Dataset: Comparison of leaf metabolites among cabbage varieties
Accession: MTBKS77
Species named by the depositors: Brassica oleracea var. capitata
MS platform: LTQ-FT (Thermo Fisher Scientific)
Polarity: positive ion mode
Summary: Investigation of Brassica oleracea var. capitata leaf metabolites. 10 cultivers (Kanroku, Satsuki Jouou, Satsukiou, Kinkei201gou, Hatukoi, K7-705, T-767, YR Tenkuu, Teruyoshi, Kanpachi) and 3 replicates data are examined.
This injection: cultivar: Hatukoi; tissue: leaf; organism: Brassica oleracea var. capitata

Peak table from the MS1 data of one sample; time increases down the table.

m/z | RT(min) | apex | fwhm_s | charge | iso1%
235.179 | 0.16 | 5.8e4 | 6 | - | -
811.401 | 0.16 | 4.9e4 | 6 | - | -
540.612 | 0.16 | 4.7e4 | 6 | - | -
811.903 | 0.16 | 2.3e4 | 6 | - | -
810.340 | 0.16 | 2.2e4 | 10 | - | -
311.988 | 0.16 | 1.8e4 | 6 | - | -
269.948 | 0.16 | 1.6e4 | 9 | - | -
818.397 | 0.16 | 1.4e4 | 6 | 2 | 108
1362.766 | 0.16 | 1.4e4 | 8 | - | -
307.989 | 0.16 | 1.4e4 | 9 | - | -
308.997 | 0.16 | 1.2e4 | 6 | - | -
310.994 | 0.16 | 1.1e4 | 6 | - | -
1102.779 | 0.16 | 8.3e3 | 9 | - | -
810.839 | 0.18 | 1.1e4 | 21 | - | -
269.947 | 0.33 | 1.5e4 | 6 | - | -
1233.551 | 0.33 | 9.4e3 | 24 | - | -
570.325 | 0.41 | 4.4e4 | 10 | - | -
380.032 | 0.41 | 4.3e4 | 10 | 1 | 26
235.176 | 0.41 | 4.0e4 | 7 | - | -
311.992 | 0.41 | 4.0e4 | 10 | - | -
641.271 | 0.41 | 3.9e4 | 7 | - | -
834.408 | 0.41 | 3.6e4 | 7 | 2 | 73
1114.553 | 0.41 | 3.4e4 | 9 | 2 | 125
1080.553 | 0.41 | 2.5e4 | 9 | - | -
236.182 | 0.41 | 2.2e4 | 9 | - | -
1102.619 | 0.41 | 2.2e4 | 13 | - | -
818.898 | 0.41 | 2.0e4 | 7 | - | -
1080.889 | 0.41 | 2.0e4 | 7 | - | -
1120.730 | 0.41 | 1.9e4 | 7 | - | -
1081.222 | 0.41 | 1.7e4 | 10 | - | -
306.980 | 0.41 | 1.6e4 | 10 | - | -
267.949 | 0.41 | 1.6e4 | 15 | - | -
626.344 | 0.41 | 1.5e4 | 6 | - | -
1122.546 | 0.41 | 1.1e4 | 13 | - | -
1220.564 | 0.41 | 8.6e3 | 10 | - | -
1279.557 | 0.41 | 7.9e3 | 10 | - | -
223.466 | 0.41 | 7.1e3 | 13 | - | -
265.948 | 0.41 | 7.0e3 | 16 | - | -
1360.761 | 0.43 | 5.5e4 | 7 | 2 | 142
309.986 | 0.43 | 1.7e4 | 9 | - | -
657.266 | 0.43 | 1.5e4 | 9 | - | -
308.977 | 0.43 | 1.1e4 | 9 | - | -
1126.046 | 0.43 | 9.9e3 | 20 | 2 | 78
818.397 | 0.50 | 1.0e4 | 13 | - | -
236.185 | 0.73 | 2.6e4 | 15 | - | -
657.266 | 0.81 | 1.6e4 | 6 | - | -
579.271 | 0.81 | 1.4e4 | 8 | - | -
608.267 | 0.81 | 1.2e4 | 8 | - | -
309.986 | 0.81 | 1.1e4 | 6 | - | -
1115.056 | 0.83 | 4.6e4 | 8 | - | -
1360.764 | 0.83 | 4.6e4 | 6 | 2 | 177
1101.633 | 0.83 | 3.5e4 | 8 | 1 | 67
641.272 | 0.83 | 3.5e4 | 8 | 1 | 36
834.410 | 0.83 | 3.0e4 | 9 | 2 | 113
612.290 | 0.83 | 2.5e4 | 8 | - | -
1080.556 | 0.83 | 2.4e4 | 6 | 1 | 46
1104.708 | 0.83 | 2.3e4 | 6 | - | -
610.307 | 0.83 | 2.1e4 | 6 | 1 | 21
269.948 | 0.83 | 2.1e4 | 8 | - | -
1080.891 | 0.83 | 1.8e4 | 8 | - | -
1101.771 | 0.83 | 1.7e4 | 8 | - | -
1495.815 | 0.83 | 1.6e4 | 6 | - | -
608.275 | 0.83 | 1.6e4 | 8 | - | -
534.937 | 0.83 | 1.5e4 | 12 | - | -
236.182 | 0.83 | 1.3e4 | 8 | - | -
378.025 | 0.83 | 1.1e4 | 8 | - | -
310.994 | 0.83 | 1.0e4 | 6 | - | -
1101.557 | 0.83 | 9.3e3 | 10 | - | -
810.978 | 0.83 | 8.8e3 | 12 | - | -
1114.985 | 0.83 | 8.2e3 | 12 | - | -
1361.716 | 0.83 | 8.0e3 | 23 | - | -
235.179 | 1.01 | 5.6e4 | 9 | - | -
309.986 | 1.01 | 8.3e3 | 15 | - | -
359.772 | 1.01 | 8.3e3 | 18 | - | -
1124.722 | 1.18 | 1.3e4 | 13 | - | -
534.937 | 1.18 | 1.2e4 | 13 | - | -
380.032 | 1.20 | 2.8e4 | 17 | - | -
1114.522 | 1.20 | 9.8e3 | 14 | - | -
810.340 | 1.26 | 4.3e4 | 9 | 1 | 35
570.827 | 1.26 | 2.6e4 | 19 | - | -
818.398 | 1.26 | 2.2e4 | 6 | - | -
309.002 | 1.26 | 1.9e4 | 8 | - | -
609.229 | 1.26 | 1.8e4 | 9 | - | -
1080.889 | 1.26 | 1.7e4 | 11 | - | -
1081.223 | 1.26 | 1.3e4 | 21 | - | -
818.868 | 1.26 | 1.0e4 | 9 | - | -
810.325 | 1.26 | 8.9e3 | 6 | 2 | 87
1103.624 | 1.26 | 7.9e3 | 16 | - | -
1126.048 | 1.31 | 7.2e3 | 19 | - | -
235.183 | 1.43 | 3.6e4 | 14 | - | -
380.032 | 1.45 | 5.7e4 | 13 | 1 | 23
609.230 | 1.45 | 3.1e4 | 9 | - | -
1102.635 | 1.45 | 2.4e4 | 26 | - | -
308.978 | 1.45 | 1.9e4 | 9 | - | -
540.597 | 1.45 | 1.4e4 | 25 | - | -
818.337 | 1.45 | 1.0e4 | 11 | - | -
1125.546 | 1.45 | 9.7e3 | 10 | - | -
1360.766 | 1.48 | 5.5e4 | 11 | 2 | 174
236.182 | 1.48 | 1.7e4 | 9 | - | -
641.272 | 1.50 | 5.6e4 | 10 | 1 | 26
607.267 | 1.50 | 5.4e4 | 11 | 1 | 44
1114.558 | 1.50 | 5.3e4 | 11 | 2 | 105
1123.650 | 1.50 | 4.6e4 | 11 | - | -
834.411 | 1.50 | 4.4e4 | 11 | 2 | 89
570.327 | 1.50 | 4.2e4 | 11 | 2 | 62
309.986 | 1.50 | 3.6e4 | 9 | - | -
269.948 | 1.50 | 3.2e4 | 8 | - | -
545.945 | 1.50 | 2.9e4 | 7 | - | -
313.992 | 1.50 | 2.8e4 | 11 | - | -
553.263 | 1.50 | 2.7e4 | 11 | - | -
640.288 | 1.50 | 2.7e4 | 7 | 1 | 47
626.346 | 1.50 | 2.6e4 | 7 | - | -
1080.561 | 1.50 | 2.4e4 | 11 | 3 | 113
657.268 | 1.50 | 2.2e4 | 11 | - | -
829.392 | 1.50 | 2.0e4 | 11 | 2 | 65
579.271 | 1.50 | 2.0e4 | 13 | - | -
608.267 | 1.50 | 1.8e4 | 13 | - | -
1118.693 | 1.50 | 1.8e4 | 11 | - | -
1217.523 | 1.50 | 1.7e4 | 11 | 1 | 90
555.309 | 1.50 | 1.6e4 | 7 | - | -
826.413 | 1.50 | 1.5e4 | 8 | - | -
1114.524 | 1.50 | 1.4e4 | 7 | 2 | 67
1280.564 | 1.50 | 1.4e4 | 10 | - | -
613.277 | 1.50 | 1.2e4 | 16 | - | -
306.981 | 1.50 | 1.1e4 | 10 | - | -
1360.714 | 1.50 | 1.1e4 | 11 | 2 | 217
1123.566 | 1.50 | 9.8e3 | 10 | - | -
607.256 | 1.50 | 9.1e3 | 11 | - | -
534.938 | 1.52 | 4.6e4 | 10 | 3 | 62
818.394 | 1.52 | 2.9e4 | 11 | 2 | 63
1123.721 | 1.52 | 2.6e4 | 26 | - | -
818.368 | 1.52 | 2.3e4 | 13 | 2 | 74
1495.821 | 1.52 | 2.1e4 | 11 | - | -
378.025 | 1.52 | 2.0e4 | 8 | - | -
265.949 | 1.52 | 1.8e4 | 10 | - | -
1123.048 | 1.52 | 1.7e4 | 11 | - | -
1118.644 | 1.52 | 1.4e4 | 7 | - | -
1103.625 | 1.52 | 1.3e4 | 14 | - | -
1114.978 | 1.52 | 1.1e4 | 9 | - | -
313.992 | 1.64 | 2.0e4 | 8 | - | -
376.028 | 1.64 | 1.9e4 | 22 | - | -
611.262 | 1.64 | 1.8e4 | 6 | - | -
310.994 | 1.64 | 1.6e4 | 6 | - | -
267.953 | 1.64 | 1.0e4 | 13 | - | -
311.006 | 1.64 | 1.0e4 | 15 | - | -
810.843 | 1.69 | 1.6e4 | 10 | 2 | 74
1101.634 | 1.72 | 2.4e4 | 6 | - | -
609.229 | 1.72 | 1.8e4 | 6 | - | -
307.989 | 1.72 | 1.8e4 | 9 | - | -
308.977 | 1.72 | 9.3e3 | 9 | - | -
810.338 | 1.95 | 2.5e4 | 6 | - | -
829.893 | 1.95 | 1.1e4 | 5 | - | -
308.977 | 1.98 | 9.2e3 | 12 | - | -
641.270 | 2.00 | 5.4e4 | 9 | 1 | 19
235.176 | 2.00 | 5.2e4 | 14 | 1 | 15
311.992 | 2.00 | 4.6e4 | 9 | - | -
1115.055 | 2.00 | 4.4e4 | 12 | 1 | 28
311.988 | 2.00 | 3.7e4 | 9 | - | -
269.948 | 2.00 | 2.5e4 | 9 | - | -
376.029 | 2.00 | 2.4e4 | 9 | - | -
657.265 | 2.00 | 2.1e4 | 10 | - | -
579.270 | 2.00 | 2.1e4 | 10 | - | -
608.274 | 2.00 | 1.8e4 | 12 | - | -
267.945 | 2.00 | 1.6e4 | 7 | - | -
265.949 | 2.00 | 1.6e4 | 9 | - | -
818.368 | 2.00 | 1.5e4 | 10 | 2 | 90
626.345 | 2.00 | 1.5e4 | 12 | - | -
378.025 | 2.00 | 1.4e4 | 10 | - | -
613.279 | 2.00 | 1.2e4 | 9 | - | -
1218.455 | 2.00 | 8.2e3 | 7 | - | -
1102.565 | 2.00 | 7.9e3 | 14 | - | -
607.242 | 2.00 | 7.4e3 | 14 | - | -
1220.563 | 2.00 | 7.3e3 | 10 | - | -
834.408 | 2.04 | 3.5e4 | 10 | 2 | 130
810.455 | 2.04 | 2.6e4 | 12 | 2 | 142
307.989 | 2.04 | 1.8e4 | 7 | - | -
309.986 | 2.04 | 1.1e4 | 14 | - | -
609.238 | 2.07 | 4.7e4 | 14 | - | -
1360.759 | 2.07 | 4.1e4 | 12 | 2 | 151
821.407 | 2.07 | 2.7e4 | 12 | 2 | 73
1115.557 | 2.07 | 2.5e4 | 12 | - | -
1080.552 | 2.07 | 2.2e4 | 9 | 3 | 169
810.843 | 2.07 | 2.2e4 | 12 | - | -
818.396 | 2.07 | 2.0e4 | 14 | 2 | 151
609.230 | 2.07 | 1.6e4 | 12 | - | -
1102.636 | 2.07 | 1.4e4 | 21 | - | -
829.388 | 2.07 | 1.3e4 | 14 | - | -
381.036 | 2.07 | 1.0e4 | 15 | - | -
811.343 | 2.07 | 1.0e4 | 15 | - | -
1279.562 | 2.07 | 9.0e3 | 12 | - | -
267.954 | 2.07 | 8.1e3 | 15 | - | -
609.238 | 2.30 | 4.5e4 | 9 | - | -
235.183 | 2.30 | 3.5e4 | 7 | - | -
819.417 | 2.30 | 2.1e4 | 10 | - | -
834.912 | 2.30 | 1.7e4 | 7 | 2 | 58
811.901 | 2.30 | 1.4e4 | 10 | - | -
1102.637 | 2.30 | 1.1e4 | 14 | 1 | 40
309.986 | 2.30 | 1.1e4 | 9 | - | -
609.220 | 2.30 | 7.5e3 | 10 | - | -
1361.266 | 2.32 | 5.3e4 | 10 | - | -
540.613 | 2.32 | 4.1e4 | 10 | 3 | 105
1361.767 | 2.32 | 4.1e4 | 10 | - | -
380.032 | 2.32 | 2.9e4 | 8 | - | -
307.989 | 2.32 | 1.6e4 | 9 | - | -
1336.876 | 2.35 | 8.9e3 | 19 | - | -
311.992 | 2.50 | 3.9e4 | 13 | - | -
269.948 | 2.50 | 2.2e4 | 9 | - | -
1495.822 | 2.50 | 2.1e4 | 19 | - | -
818.898 | 2.50 | 1.9e4 | 7 | - | -
265.952 | 2.50 | 1.7e4 | 9 | - | -
1220.559 | 2.50 | 1.6e4 | 6 | - | -
611.264 | 2.50 | 1.6e4 | 6 | - | -
611.278 | 2.50 | 1.2e4 | 16 | - | -
223.468 | 2.50 | 1.1e4 | 7 | - | -
1217.605 | 2.50 | 1.0e4 | 9 | - | -
1124.535 | 2.50 | 7.4e3 | 11 | 1 | 74
1101.619 | 2.52 | 2.4e4 | 12 | - | -
265.956 | 2.52 | 1.1e4 | 7 | - | -
265.949 | 2.52 | 7.4e3 | 15 | - | -
1218.470 | 2.52 | 7.3e3 | 12 | - | -
1102.618 | 2.60 | 1.9e4 | 19 | - | -
267.949 | 2.60 | 1.9e4 | 4 | - | -
378.025 | 2.60 | 1.6e4 | 12 | - | -
1080.889 | 2.60 | 1.4e4 | 16 | - | -
613.276 | 2.60 | 1.2e4 | 13 | - | -
610.274 | 2.63 | 5.6e4 | 13 | - | -
607.266 | 2.63 | 5.1e4 | 8 | 1 | 63
641.271 | 2.63 | 5.0e4 | 6 | 1 | 43
834.409 | 2.63 | 4.5e4 | 9 | 2 | 86
570.326 | 2.63 | 4.2e4 | 9 | 2 | 57
534.937 | 2.63 | 3.9e4 | 6 | - | -
269.948 | 2.63 | 3.5e4 | 8 | - | -
1114.555 | 2.63 | 3.3e4 | 9 | 2 | 181
657.267 | 2.63 | 3.1e4 | 8 | - | -
579.270 | 2.63 | 3.1e4 | 6 | - | -
1080.555 | 2.63 | 2.9e4 | 13 | - | -
309.986 | 2.63 | 2.3e4 | 6 | - | -
818.397 | 2.63 | 2.3e4 | 6 | 1 | 66
1123.720 | 2.63 | 2.1e4 | 33 | - | -
223.462 | 2.63 | 1.7e4 | 12 | - | -
826.413 | 2.63 | 1.5e4 | 8 | - | -
1335.873 | 2.63 | 1.4e4 | 14 | - | -
829.391 | 2.63 | 1.4e4 | 8 | - | -
236.177 | 2.63 | 1.3e4 | 8 | - | -
308.977 | 2.63 | 9.4e3 | 6 | - | -
1362.216 | 2.63 | 9.4e3 | 13 | - | -
641.290 | 2.63 | 8.5e3 | 12 | - | -
1124.758 | 2.63 | 8.4e3 | 100 | - | -
1218.522 | 2.65 | 7.2e3 | 16 | - | -
1361.769 | 2.89 | 5.4e4 | 7 | - | -
609.238 | 2.89 | 4.7e4 | 7 | - | -
810.339 | 2.89 | 4.0e4 | 7 | 2 | 87
810.456 | 2.89 | 2.6e4 | 7 | 1 | 51
834.410 | 2.89 | 1.8e4 | 7 | - | -
313.992 | 2.89 | 1.4e4 | 7 | - | -
309.986 | 2.89 | 1.2e4 | 7 | - | -
608.275 | 2.89 | 1.1e4 | 9 | - | -
818.398 | 2.89 | 1.0e4 | 12 | - | -
810.978 | 2.89 | 8.0e3 | 27 | - | -
1101.555 | 2.89 | 7.9e3 | 5 | - | -
829.893 | 2.89 | 7.3e3 | 15 | - | -
265.956 | 2.89 | 7.0e3 | 5 | - | -
269.948 | 2.91 | 1.5e4 | 9 | - | -
235.179 | 2.98 | 3.5e4 | 14 | - | -
235.183 | 3.06 | 3.3e4 | 16 | - | -
269.948 | 3.06 | 1.4e4 | 8 | - | -
811.342 | 3.08 | 1.5e4 | 20 | - | -
313.992 | 3.08 | 1.1e4 | 11 | - | -
810.939 | 3.13 | 4.4e4 | 16 | 1 | 15
265.952 | 3.13 | 1.1e4 | 10 | - | -
1217.519 | 3.13 | 7.5e3 | 18 | 1 | 100
610.273 | 3.18 | 4.5e4 | 13 | - | -
1360.764 | 3.18 | 4.4e4 | 17 | 2 | 146
819.418 | 3.18 | 4.0e4 | 15 | - | -
834.409 | 3.18 | 3.7e4 | 15 | 2 | 68
541.282 | 3.18 | 3.0e4 | 12 | - | -
657.266 | 3.18 | 2.4e4 | 10 | - | -
269.948 | 3.18 | 2.4e4 | 9 | - | -
626.344 | 3.18 | 2.2e4 | 13 | - | -
570.827 | 3.18 | 2.1e4 | 13 | - | -
826.410 | 3.18 | 2.0e4 | 12 | - | -
534.937 | 3.18 | 2.0e4 | 13 | - | -
1101.771 | 3.18 | 1.9e4 | 13 | 1 | 47
818.371 | 3.18 | 1.8e4 | 7 | 1 | 50
1116.058 | 3.18 | 1.8e4 | 18 | - | -
1495.815 | 3.18 | 1.7e4 | 15 | - | -
545.943 | 3.18 | 1.4e4 | 10 | - | -
608.275 | 3.18 | 1.3e4 | 15 | - | -
811.459 | 3.18 | 1.2e4 | 15 | - | -
822.412 | 3.18 | 1.1e4 | 12 | - | -
309.986 | 3.18 | 1.0e4 | 12 | - | -
1233.550 | 3.18 | 1.0e4 | 16 | - | -
1217.470 | 3.18 | 1.0e4 | 7 | - | -
236.179 | 3.18 | 9.9e3 | 10 | - | -
821.391 | 3.18 | 9.8e3 | 13 | - | -
1122.549 | 3.18 | 8.2e3 | 10 | 2 | 72
1123.532 | 3.18 | 8.0e3 | 21 | - | -
1125.547 | 3.18 | 8.0e3 | 20 | - | -
311.992 | 3.23 | 4.2e4 | 15 | - | -
810.339 | 3.23 | 3.9e4 | 15 | 2 | 93
1362.268 | 3.23 | 3.5e4 | 17 | - | -
829.393 | 3.23 | 1.4e4 | 15 | - | -
609.229 | 3.23 | 1.2e4 | 20 | - | -
1114.555 | 3.25 | 5.2e4 | 15 | 2 | 126
810.455 | 3.25 | 4.7e4 | 17 | 2 | 84
308.006 | 3.25 | 4.6e4 | 15 | - | -
380.032 | 3.25 | 4.5e4 | 18 | 1 | 21
641.271 | 3.25 | 4.0e4 | 17 | - | -
612.289 | 3.25 | 3.1e4 | 15 | - | -
818.398 | 3.25 | 2.6e4 | 16 | 2 | 86
377.042 | 3.25 | 2.6e4 | 17 | 1 | 20
313.992 | 3.25 | 2.5e4 | 10 | - | -
579.271 | 3.25 | 2.4e4 | 17 | - | -
626.280 | 3.25 | 2.1e4 | 18 | - | -
640.287 | 3.25 | 1.9e4 | 13 | - | -
1080.555 | 3.25 | 1.9e4 | 13 | 3 | 180
378.025 | 3.25 | 1.7e4 | 13 | - | -
812.923 | 3.25 | 1.6e4 | 13 | - | -
308.977 | 3.25 | 1.6e4 | 12 | - | -
818.870 | 3.25 | 1.6e4 | 13 | - | -
306.980 | 3.25 | 1.5e4 | 15 | - | -
835.412 | 3.25 | 1.3e4 | 15 | - | -
265.949 | 3.25 | 1.3e4 | 15 | - | -
223.467 | 3.25 | 1.2e4 | 12 | - | -
312.001 | 3.25 | 1.2e4 | 12 | - | -
625.250 | 3.25 | 1.1e4 | 6 | - | -
1220.566 | 3.25 | 1.1e4 | 30 | - | -
1118.655 | 3.25 | 1.0e4 | 15 | - | -
310.009 | 3.25 | 9.1e3 | 13 | - | -
834.865 | 3.25 | 7.0e3 | 18 | - | -
309.006 | 3.28 | 2.4e4 | 6 | - | -
1114.552 | 3.43 | 4.8e4 | 7 | 2 | 109
235.176 | 3.43 | 4.7e4 | 7 | 1 | 17
1360.760 | 3.43 | 4.3e4 | 7 | 2 | 179
311.992 | 3.43 | 3.2e4 | 7 | - | -
834.408 | 3.43 | 2.8e4 | 10 | 2 | 53
377.041 | 3.43 | 2.7e4 | 7 | - | -
311.988 | 3.43 | 2.7e4 | 7 | - | -
269.948 | 3.43 | 2.7e4 | 7 | - | -
818.396 | 3.43 | 1.9e4 | 7 | 2 | 84
376.034 | 3.43 | 1.8e4 | 7 | - | -
818.369 | 3.43 | 1.7e4 | 7 | 2 | 115
1495.814 | 3.43 | 1.7e4 | 7 | - | -
376.029 | 3.43 | 1.2e4 | 9 | - | -
1116.057 | 3.43 | 1.2e4 | 7 | - | -
553.261 | 3.43 | 1.1e4 | 15 | - | -
1126.049 | 3.43 | 9.1e3 | 27 | - | -
810.979 | 3.43 | 8.6e3 | 17 | - | -
1119.639 | 3.43 | 8.5e3 | 10 | - | -
641.270 | 3.45 | 2.1e4 | 9 | - | -
1080.552 | 3.45 | 1.3e4 | 9 | 3 | 145
308.977 | 3.45 | 7.0e3 | 12 | - | -
540.612 | 3.59 | 2.4e4 | 9 | 3 | 62
269.948 | 3.59 | 9.3e3 | 8 | - | -
810.339 | 3.63 | 1.5e4 | 9 | 2 | 98
1101.633 | 3.63 | 1.3e4 | 20 | - | -
810.957 | 3.63 | 9.5e3 | 11 | 2 | 64
307.989 | 3.63 | 8.8e3 | 11 | - | -
609.229 | 3.63 | 8.2e3 | 11 | - | -
379.038 | 3.66 | 7.8e3 | 8 | - | -
834.911 | 3.77 | 1.2e4 | 14 | - | -
236.184 | 3.82 | 4.1e4 | 24 | - | -
267.950 | 3.82 | 3.5e4 | 24 | - | -
818.398 | 3.82 | 1.1e4 | 14 | 1 | 35
309.986 | 3.82 | 7.0e3 | 35 | - | -
265.953 | 3.92 | 4.5e4 | 23 | - | -
1080.552 | 3.92 | 1.6e4 | 6 | - | -
308.997 | 3.92 | 1.4e4 | 6 | - | -
611.277 | 3.92 | 8.9e3 | 5 | - | -
834.893 | 3.92 | 6.9e3 | 10 | - | -
641.271 | 4.05 | 3.6e4 | 12 | - | -
626.279 | 4.05 | 2.7e4 | 12 | - | -
610.306 | 4.05 | 2.0e4 | 12 | - | -
1120.729 | 4.05 | 1.9e4 | 12 | - | -
1104.707 | 4.05 | 1.9e4 | 12 | - | -
579.271 | 4.05 | 1.8e4 | 19 | - | -
378.025 | 4.05 | 1.4e4 | 6 | - | -
812.403 | 4.05 | 1.1e4 | 7 | - | -
306.980 | 4.05 | 1.1e4 | 10 | - | -
625.255 | 4.05 | 8.7e3 | 12 | - | -
265.949 | 4.05 | 8.7e3 | 10 | - | -
311.992 | 4.09 | 2.7e4 | 10 | - | -
311.988 | 4.09 | 2.5e4 | 9 | 1 | 24
541.280 | 4.09 | 2.4e4 | 7 | - | -
818.395 | 4.09 | 1.8e4 | 9 | 2 | 74
1102.617 | 4.09 | 1.6e4 | 10 | - | -
613.275 | 4.09 | 1.2e4 | 14 | - | -
818.370 | 4.09 | 1.0e4 | 10 | 2 | 105
834.393 | 4.09 | 9.6e3 | 15 | - | -
267.945 | 4.09 | 7.3e3 | 10 | - | -
235.176 | 4.12 | 3.2e4 | 17 | - | -
609.230 | 4.12 | 1.6e4 | 12 | - | -
609.238 | 4.14 | 5.0e4 | 6 | - | -
380.032 | 4.14 | 4.0e4 | 12 | - | -
1360.763 | 4.14 | 3.8e4 | 10 | 2 | 156
1101.633 | 4.14 | 3.1e4 | 27 | - | -
819.418 | 4.14 | 2.7e4 | 10 | - | -
1115.557 | 4.14 | 2.4e4 | 10 | - | -
269.948 | 4.14 | 1.6e4 | 12 | - | -
309.986 | 4.14 | 1.4e4 | 17 | - | -
